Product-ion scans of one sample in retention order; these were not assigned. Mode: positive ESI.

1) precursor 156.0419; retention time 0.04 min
masses = [55.935, 72.938, 73.938, 74.097, 90.948, 108.958, 113.964, 114.966, 115.964, 130.063, 131.974, 132.976, 133.974, 156.042];
heights = [4.1, 42.6, 1.9, 15.5, 19.9, 3.9, 64.3, 5.7, 8.2, 13.8, 40.6, 5.0, 3.3, 100.0];

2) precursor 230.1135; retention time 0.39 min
masses = [70.066, 72.081, 81.034, 84.045, 84.081, 100.076, 114.066, 115.087, 159.076, 183.112, 184.108, 193.097, 211.107, 230.116];
heights = [25.8, 15.0, 14.6, 8.2, 13.5, 31.9, 8.3, 6.1, 6.4, 8.5, 19.5, 11.7, 11.7, 100.0];

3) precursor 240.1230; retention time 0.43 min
masses = [55.055, 70.066, 83.050, 84.081, 101.060, 112.076, 121.065, 122.060, 126.091, 140.070, 167.070, 204.101, 222.112, 240.122];
heights = [13.3, 10.4, 9.0, 30.2, 26.9, 15.9, 9.4, 14.5, 26.2, 34.7, 31.7, 13.7, 17.7, 100.0];

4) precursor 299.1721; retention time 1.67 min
masses = [66.970, 70.066, 84.081, 103.933, 299.171];
heights = [5.9, 8.2, 15.6, 7.2, 100.0];

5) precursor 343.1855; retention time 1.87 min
masses = [72.081, 84.081, 86.097, 101.060, 116.070, 178.072, 254.082, 343.188];
heights = [5.7, 14.7, 10.7, 17.7, 6.4, 13.0, 7.3, 100.0];

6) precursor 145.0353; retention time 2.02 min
masses = [84.960, 86.097, 97.008, 102.971, 118.065, 121.966, 122.019, 145.035];
heights = [11.7, 3.7, 8.9, 2.4, 4.0, 3.4, 100.0, 3.6];

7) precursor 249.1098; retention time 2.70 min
masses = [58.988, 70.066, 72.081, 84.081, 84.961, 86.097, 116.070, 133.004, 159.093, 168.066, 221.129, 249.109];
heights = [4.3, 7.4, 4.2, 13.6, 4.2, 4.5, 4.8, 4.2, 4.6, 5.9, 5.3, 100.0];

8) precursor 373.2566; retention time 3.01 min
masses = [56.050, 70.066, 72.081, 84.081, 86.097, 116.070, 123.117, 193.770, 214.107, 373.256];
heights = [4.2, 12.2, 8.6, 12.8, 13.8, 7.5, 4.1, 4.4, 8.0, 100.0];

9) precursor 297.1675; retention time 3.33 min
masses = [69.041, 81.070, 84.081, 94.864, 120.080, 120.879, 122.060, 157.181, 166.050, 278.247, 279.156, 297.166];
heights = [4.3, 5.8, 16.1, 4.9, 5.9, 5.5, 6.9, 5.3, 6.2, 11.0, 15.9, 100.0];

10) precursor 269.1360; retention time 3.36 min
masses = [70.066, 72.059, 72.068, 76.040, 84.081, 107.049, 110.071, 215.851, 224.998, 269.135];
heights = [8.3, 5.3, 5.4, 5.6, 12.0, 10.3, 16.6, 6.4, 6.7, 100.0];

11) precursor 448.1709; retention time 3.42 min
masses = [70.066, 84.081, 86.097, 118.086, 168.065, 183.077, 228.102, 229.105, 297.122, 315.133, 316.137, 325.119, 343.129, 412.150];
heights = [5.6, 4.7, 6.5, 4.6, 9.0, 5.5, 100.0, 7.4, 4.7, 49.7, 5.4, 17.0, 6.3, 21.2];

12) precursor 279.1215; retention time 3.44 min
masses = [70.066, 84.081, 86.097, 108.138, 120.081, 148.010, 149.024, 155.070, 262.179, 279.120];
heights = [5.7, 5.8, 11.2, 6.0, 6.2, 5.5, 7.0, 5.7, 6.7, 100.0];

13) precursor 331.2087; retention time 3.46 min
masses = [69.071, 70.066, 78.102, 81.070, 84.081, 86.097, 116.071, 123.044, 147.043, 162.055, 285.185, 331.208];
heights = [7.9, 9.0, 5.9, 7.3, 18.6, 11.1, 7.7, 17.4, 10.5, 22.7, 9.8, 100.0];

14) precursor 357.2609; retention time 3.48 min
masses = [72.082, 73.036, 82.064, 84.081, 86.097, 106.062, 120.082, 130.087, 185.165, 228.047, 357.261];
heights = [9.1, 6.5, 5.2, 16.1, 18.9, 6.4, 8.3, 9.9, 12.5, 10.3, 100.0];

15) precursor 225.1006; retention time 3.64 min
masses = [55.055, 56.965, 101.060, 126.055, 130.065, 144.080, 151.075, 158.060, 169.076, 171.009, 180.080, 207.032, 223.086, 225.102];
heights = [5.2, 3.2, 6.2, 10.6, 5.1, 2.8, 3.2, 7.4, 6.1, 3.2, 8.4, 4.7, 7.1, 100.0];

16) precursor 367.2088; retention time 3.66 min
masses = [70.066, 84.081, 86.097, 105.858, 285.159, 305.957, 367.209];
heights = [3.9, 4.6, 4.5, 4.0, 3.9, 3.7, 100.0];

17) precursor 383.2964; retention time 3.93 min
masses = [70.066, 81.071, 84.082, 102.045, 145.101, 171.117, 180.101, 210.017, 213.165, 241.096, 246.257, 300.342, 347.273, 365.281];
heights = [66.6, 80.2, 100.0, 57.0, 84.6, 59.0, 67.6, 56.5, 70.0, 62.6, 68.1, 65.0, 77.7, 89.0];

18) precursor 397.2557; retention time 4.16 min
masses = [69.071, 70.066, 81.070, 84.081, 109.102, 135.117, 145.101, 157.101, 210.046, 211.147, 263.712, 361.286, 379.299, 397.256];
heights = [6.1, 8.9, 8.8, 5.7, 12.3, 5.8, 10.2, 8.1, 5.6, 8.2, 5.5, 7.0, 18.4, 100.0];

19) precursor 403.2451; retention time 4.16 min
masses = [63.044, 84.082, 157.970, 361.057, 403.247];
heights = [4.6, 7.2, 5.7, 6.3, 100.0];

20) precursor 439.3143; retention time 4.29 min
masses = [57.016, 59.050, 64.976, 86.065, 103.076, 121.102, 131.070, 342.674, 412.887, 439.315];
heights = [2.4, 35.6, 2.8, 2.4, 3.6, 3.4, 24.7, 3.1, 3.4, 100.0];

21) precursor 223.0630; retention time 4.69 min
masses = [56.966, 95.086, 176.981, 199.997, 200.253, 215.118, 223.063];
heights = [7.3, 10.2, 14.6, 11.6, 9.0, 16.1, 100.0];

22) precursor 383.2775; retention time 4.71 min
masses = [59.082, 70.066, 81.070, 109.102, 277.243, 348.288, 365.315, 383.276];
heights = [3.5, 4.1, 5.5, 4.7, 4.7, 6.4, 11.6, 100.0];

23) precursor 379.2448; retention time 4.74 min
masses = [70.066, 81.070, 87.874, 116.986, 121.101, 145.101, 168.094, 279.184, 313.873, 361.287, 379.244];
heights = [12.3, 5.9, 4.2, 4.5, 4.2, 6.1, 4.1, 4.7, 4.7, 12.5, 100.0];

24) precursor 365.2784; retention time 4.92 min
masses = [72.082, 97.900, 111.862, 126.053, 183.175, 193.867, 240.232, 262.214, 307.272, 365.273];
heights = [6.6, 3.5, 4.0, 41.7, 4.4, 4.5, 23.2, 41.4, 52.1, 100.0];

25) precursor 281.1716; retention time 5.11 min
masses = [56.966, 67.055, 69.071, 81.070, 95.086, 133.102, 207.122, 219.131, 281.173];
heights = [6.3, 7.9, 6.4, 18.9, 12.4, 9.1, 9.0, 7.2, 100.0];

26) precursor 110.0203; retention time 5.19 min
masses = [55.055, 67.055, 67.936, 68.943, 69.071, 72.938, 77.999, 81.071, 87.005, 88.005, 96.010, 97.010, 100.025, 105.004];
heights = [3.8, 16.1, 5.3, 4.5, 7.2, 5.2, 5.7, 6.7, 100.0, 5.0, 14.9, 4.5, 4.0, 5.1];

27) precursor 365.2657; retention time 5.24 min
masses = [72.082, 172.192, 187.155, 200.183, 356.296, 365.267];
heights = [6.4, 3.1, 2.7, 2.7, 3.4, 100.0];

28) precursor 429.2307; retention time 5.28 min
masses = [95.086, 121.100, 133.100, 147.117, 171.910, 286.695, 411.288];
heights = [62.1, 48.0, 81.5, 59.7, 50.9, 55.3, 100.0];

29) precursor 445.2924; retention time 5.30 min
masses = [95.086, 161.133, 255.210, 334.025, 445.293];
heights = [10.2, 6.9, 8.7, 6.5, 100.0];

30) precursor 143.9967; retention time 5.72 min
masses = [56.966, 70.013, 79.019, 84.960, 88.024, 97.008, 97.029, 102.971, 116.002, 120.024, 120.981, 121.966, 122.019, 134.013];
heights = [12.2, 7.2, 60.1, 100.0, 56.5, 6.5, 5.0, 24.6, 4.7, 6.4, 14.4, 24.6, 78.9, 5.7];

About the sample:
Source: Rattus norvegicus
Acquired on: Q Exactive
Study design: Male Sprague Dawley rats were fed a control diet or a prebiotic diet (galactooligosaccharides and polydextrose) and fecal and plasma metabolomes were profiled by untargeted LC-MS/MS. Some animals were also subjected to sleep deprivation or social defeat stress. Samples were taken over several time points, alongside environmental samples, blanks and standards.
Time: time point 1
Strain: Sprague Dawley
Material: feces
Treatment: control diet
Extract: methanol-water methanol-water (1:1)
Latitude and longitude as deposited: 42.06 N, 87.67 W
Method: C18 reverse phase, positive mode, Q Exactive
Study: ONR Primary - Stool and Plasma
Accession: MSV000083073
